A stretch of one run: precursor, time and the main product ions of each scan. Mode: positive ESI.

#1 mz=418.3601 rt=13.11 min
{104.1040, 28}
{104.1244, 35}
{105.0850, 24}
{113.0241, 26}
{118.0847, 49}
{242.9122, 25}
{300.8204, 26}
{338.3454, 32}
{348.8327, 26}
{352.8360, 28}
{354.8835, 46}
{356.2078, 30}
{357.8260, 32}
{374.8733, 32}
{376.8678, 25}
{386.9343, 26}
{416.2758, 26}
{418.3600, 100}

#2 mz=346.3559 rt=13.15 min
{136.0634, 15}
{137.0464, 12}
{152.0600, 12}
{218.0901, 12}
{248.9015, 12}
{256.9204, 13}
{281.8965, 13}
{298.3138, 27}
{306.8857, 13}
{310.0879, 12}
{310.2954, 25}
{310.3077, 55}
{310.3322, 13}
{323.9331, 12}
{328.3216, 100}
{329.3225, 21}
{329.3364, 15}
{331.9362, 13}

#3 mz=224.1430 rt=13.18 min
{91.0540, 60}
{91.0672, 12}
{93.0699, 22}
{94.0781, 9}
{100.9553, 11}
{105.0426, 9}
{114.9510, 12}
{115.0626, 9}
{121.0646, 58}
{122.0695, 9}
{132.9610, 15}
{155.9812, 18}
{165.0546, 100}
{167.9668, 9}
{177.9821, 9}
{179.9801, 12}
{200.9671, 19}
{222.1123, 13}

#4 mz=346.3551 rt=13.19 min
{95.0838, 6}
{136.0618, 7}
{190.8821, 6}
{225.8890, 6}
{226.9336, 6}
{263.8886, 7}
{281.3064, 8}
{284.2935, 6}
{292.2925, 5}
{298.3134, 20}
{299.9210, 6}
{310.3080, 91}
{310.3379, 7}
{311.3148, 20}
{312.3178, 5}
{328.3221, 100}
{329.3162, 11}
{346.3557, 22}

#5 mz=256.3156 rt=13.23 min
{84.9600, 30}
{115.9654, 48}
{117.9574, 33}
{120.9860, 28}
{142.0464, 22}
{176.9815, 58}
{200.0632, 27}
{209.0171, 27}
{225.0705, 47}
{225.1018, 27}
{228.8954, 33}
{233.8987, 76}
{236.8474, 25}
{240.0950, 48}
{246.9103, 30}
{251.9103, 100}
{252.9118, 39}
{253.9063, 35}

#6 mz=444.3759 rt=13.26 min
{105.0661, 56}
{146.0719, 64}
{162.0988, 56}
{179.0477, 100}
{183.0892, 61}
{199.1523, 68}
{206.9771, 73}
{230.1133, 56}
{320.8354, 56}
{351.8197, 97}
{358.9520, 56}
{360.8019, 66}
{366.7698, 59}
{385.0756, 59}
{400.8823, 68}
{403.0792, 93}
{406.8474, 59}
{416.8694, 75}

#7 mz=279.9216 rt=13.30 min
{109.9338, 14}
{128.0592, 23}
{130.9632, 12}
{141.0647, 13}
{149.0232, 100}
{149.9944, 12}
{150.0268, 17}
{154.0789, 18}
{171.0641, 12}
{201.0583, 17}
{202.0167, 12}
{219.0593, 93}
{220.0661, 25}
{222.9297, 16}
{231.8955, 16}
{236.8726, 19}
{237.0383, 13}
{258.8773, 17}

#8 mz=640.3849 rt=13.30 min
{122.0629, 32}
{159.1161, 22}
{162.0052, 15}
{188.0875, 48}
{188.0949, 45}
{189.0981, 22}
{230.0669, 15}
{290.8182, 17}
{308.9236, 18}
{335.2214, 14}
{337.2776, 100}
{547.9883, 15}
{556.2995, 26}
{557.3002, 22}
{574.7850, 17}
{586.3237, 43}
{604.3251, 20}
{622.3386, 67}

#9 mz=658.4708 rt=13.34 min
{143.0268, 7}
{157.0950, 4}
{183.0839, 4}
{184.0872, 23}
{201.0945, 13}
{202.0998, 55}
{202.1241, 7}
{203.1029, 9}
{246.0889, 100}
{247.0898, 11}
{248.0896, 5}
{377.3225, 7}
{596.4229, 7}
{597.4104, 5}
{614.4230, 8}
{614.4421, 7}
{614.9745, 4}
{615.4296, 4}

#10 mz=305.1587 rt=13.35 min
{81.0344, 3}
{109.0293, 9}
{137.0220, 5}
{165.0181, 15}
{193.0133, 100}
{193.0336, 12}
{194.0160, 7}
{194.0317, 2}
{211.0255, 20}
{234.0388, 3}

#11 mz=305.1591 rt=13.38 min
{81.0326, 5}
{109.0286, 11}
{113.0621, 3}
{119.0117, 2}
{137.0233, 9}
{165.0175, 15}
{193.0126, 100}
{194.0141, 9}
{195.0152, 3}
{211.0233, 21}
{212.0246, 4}

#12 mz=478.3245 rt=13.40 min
{81.0709, 2}
{95.0871, 2}
{240.9872, 2}
{258.9735, 3}
{306.2771, 3}
{337.2734, 100}
{337.3291, 4}
{338.2752, 24}
{394.1194, 10}
{396.1119, 4}
{410.1006, 3}
{415.1262, 2}

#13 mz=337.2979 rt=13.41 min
{158.9741, 27}
{165.0173, 96}
{171.8799, 26}
{191.8901, 26}
{193.0102, 40}
{198.1537, 26}
{211.0204, 32}
{211.0370, 46}
{211.8774, 27}
{219.8793, 33}
{235.8637, 26}
{236.8710, 27}
{258.8970, 26}
{288.8819, 58}
{296.8562, 27}
{305.1359, 100}
{305.1637, 47}
{323.1537, 81}

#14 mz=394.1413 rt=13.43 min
{133.9785, 52}
{189.0053, 60}
{199.9225, 57}
{209.9144, 40}
{210.9203, 68}
{217.8980, 41}
{233.8987, 42}
{251.9071, 73}
{293.2223, 59}
{328.0035, 48}
{329.9589, 40}
{331.8776, 40}
{347.8947, 66}
{349.8851, 76}
{351.8281, 61}
{367.2073, 100}
{369.8134, 41}
{371.8474, 47}

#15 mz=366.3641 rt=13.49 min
{107.0856, 3}
{132.9680, 2}
{133.0969, 2}
{184.9030, 2}
{193.0795, 2}
{226.8954, 2}
{269.8910, 2}
{307.2280, 3}
{307.2638, 100}
{307.2870, 17}
{307.3100, 3}
{308.2657, 10}
{309.2698, 2}
{322.9668, 2}
{350.2743, 3}
{366.3678, 16}

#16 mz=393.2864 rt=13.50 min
{84.9578, 36}
{115.9649, 52}
{118.0872, 65}
{170.0205, 37}
{211.0115, 36}
{220.8842, 39}
{224.1496, 38}
{230.8883, 47}
{251.1299, 37}
{253.1945, 61}
{309.9450, 49}
{313.8047, 48}
{320.8201, 59}
{329.8867, 42}
{330.8327, 41}
{347.8943, 100}
{391.3214, 46}
{393.2823, 63}

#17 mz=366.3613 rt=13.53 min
{81.0722, 3}
{95.0865, 12}
{106.0696, 3}
{121.0736, 3}
{151.1515, 3}
{193.1539, 3}
{221.9174, 5}
{222.9046, 3}
{236.0236, 3}
{265.9870, 3}
{272.1136, 3}
{275.9070, 3}
{307.2645, 100}
{307.3057, 4}
{307.3417, 3}
{308.2676, 25}
{309.2745, 4}
{366.3651, 12}

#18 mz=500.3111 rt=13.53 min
{95.0934, 9}
{176.1122, 8}
{195.0008, 19}
{200.1362, 15}
{224.9709, 9}
{286.8922, 9}
{308.8222, 9}
{343.9919, 8}
{367.8348, 9}
{373.3219, 9}
{413.1199, 11}
{430.7480, 12}
{439.2119, 19}
{457.2293, 100}
{457.2477, 60}
{457.2737, 17}
{458.2343, 17}
{500.3079, 11}

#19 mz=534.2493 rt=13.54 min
{140.0646, 10}
{203.0057, 10}
{226.0145, 11}
{245.0906, 10}
{262.9175, 10}
{273.9906, 11}
{279.9612, 15}
{279.9828, 10}
{323.9000, 10}
{370.9329, 11}
{382.7539, 11}
{471.1527, 21}
{473.1562, 100}
{474.1737, 12}
{474.7572, 11}
{475.1517, 16}
{495.9864, 10}
{524.7535, 11}

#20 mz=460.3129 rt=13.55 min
{133.0845, 22}
{164.9431, 23}
{179.1255, 23}
{193.0072, 23}
{220.0137, 26}
{235.0134, 24}
{269.1873, 22}
{288.8766, 23}
{313.8191, 23}
{330.8494, 24}
{371.1127, 27}
{377.3583, 25}
{394.1137, 100}
{409.2811, 27}
{413.1047, 32}
{414.8590, 22}
{418.8095, 23}
{449.7685, 23}

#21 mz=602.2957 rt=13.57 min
{102.0901, 27}
{104.1040, 21}
{184.0733, 32}
{262.9374, 13}
{262.9512, 15}
{268.0049, 68}
{283.9987, 17}
{286.0128, 13}
{322.0135, 43}
{337.2036, 16}
{337.2284, 15}
{466.2556, 11}
{491.7305, 12}
{556.2695, 12}
{558.3004, 24}
{584.2411, 100}
{585.2508, 17}
{586.2406, 11}

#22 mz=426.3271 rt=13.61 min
{140.0673, 8}
{208.9563, 7}
{292.3003, 5}
{310.3149, 33}
{311.3114, 8}
{315.8046, 5}
{328.3221, 100}
{328.3513, 13}
{328.3796, 7}
{329.3257, 26}
{330.3122, 6}
{330.3252, 6}
{331.0443, 5}
{344.8080, 8}
{345.8285, 7}
{397.2233, 7}
{401.9325, 5}
{402.8387, 5}

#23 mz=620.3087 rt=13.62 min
{86.0914, 15}
{102.0921, 18}
{208.9284, 15}
{227.9402, 15}
{262.9411, 18}
{268.0018, 56}
{270.9622, 21}
{286.0137, 30}
{322.0020, 31}
{485.6966, 18}
{573.2592, 19}
{574.2668, 17}
{576.2615, 100}
{576.3025, 18}
{584.2108, 24}
{584.2480, 56}
{584.2744, 15}
{602.2421, 20}

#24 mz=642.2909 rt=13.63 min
{89.0628, 62}
{102.0998, 70}
{124.1211, 68}
{146.9801, 100}
{208.0201, 68}
{242.0635, 74}
{258.9438, 70}
{269.0066, 100}
{304.8135, 64}
{371.9714, 62}
{384.0188, 64}
{469.1966, 70}
{472.6548, 64}
{501.6792, 78}
{536.7122, 64}
{587.2560, 92}
{604.2612, 100}
{642.2827, 92}

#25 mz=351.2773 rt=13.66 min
{81.0392, 14}
{101.0968, 14}
{141.0137, 14}
{179.1410, 24}
{183.8757, 21}
{201.8861, 15}
{210.9536, 14}
{246.8937, 16}
{277.2162, 41}
{284.8242, 16}
{286.8705, 28}
{286.8846, 100}
{287.8784, 14}
{288.8788, 47}
{289.1342, 16}
{289.8818, 14}
{325.8618, 15}
{332.8544, 17}

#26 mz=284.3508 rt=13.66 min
{116.9734, 19}
{233.8993, 43}
{234.8991, 20}
{235.8799, 18}
{235.8990, 22}
{236.8742, 31}
{238.8747, 34}
{240.8777, 17}
{249.9116, 18}
{251.9110, 91}
{253.9060, 37}
{256.8900, 38}
{256.8958, 47}
{261.8959, 60}
{261.9088, 33}
{261.9249, 19}
{262.9004, 24}
{279.9014, 100}

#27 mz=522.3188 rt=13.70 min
{95.0850, 3}
{104.1059, 3}
{184.0738, 12}
{337.2743, 100}
{338.2765, 18}
{339.2808, 3}
{520.3374, 11}

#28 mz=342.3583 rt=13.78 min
{129.0728, 14}
{132.9945, 14}
{174.9946, 19}
{191.1846, 19}
{193.0157, 15}
{213.9838, 21}
{215.8678, 25}
{251.9077, 24}
{253.8624, 15}
{261.9173, 20}
{283.2435, 26}
{283.2638, 100}
{284.2699, 45}
{293.1777, 14}
{296.9300, 16}
{303.9535, 17}
{327.0816, 21}
{340.1509, 22}

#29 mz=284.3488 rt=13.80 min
{116.9699, 7}
{148.9606, 10}
{211.8863, 8}
{228.8932, 34}
{233.9028, 13}
{233.9291, 9}
{235.8837, 10}
{238.8777, 21}
{239.8825, 8}
{246.9045, 22}
{248.8935, 9}
{251.9086, 56}
{253.9251, 7}
{256.8889, 39}
{258.9265, 9}
{261.8899, 23}
{279.9053, 100}
{281.9072, 10}

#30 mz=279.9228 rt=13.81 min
{118.0871, 25}
{129.0746, 16}
{135.1143, 14}
{149.0228, 100}
{153.0659, 19}
{167.0297, 16}
{171.0428, 24}
{173.0488, 28}
{177.9855, 16}
{183.0312, 14}
{201.0461, 28}
{203.0537, 15}
{211.0092, 16}
{219.0578, 57}
{220.0617, 22}
{250.2121, 14}
{253.8939, 23}
{255.8909, 21}
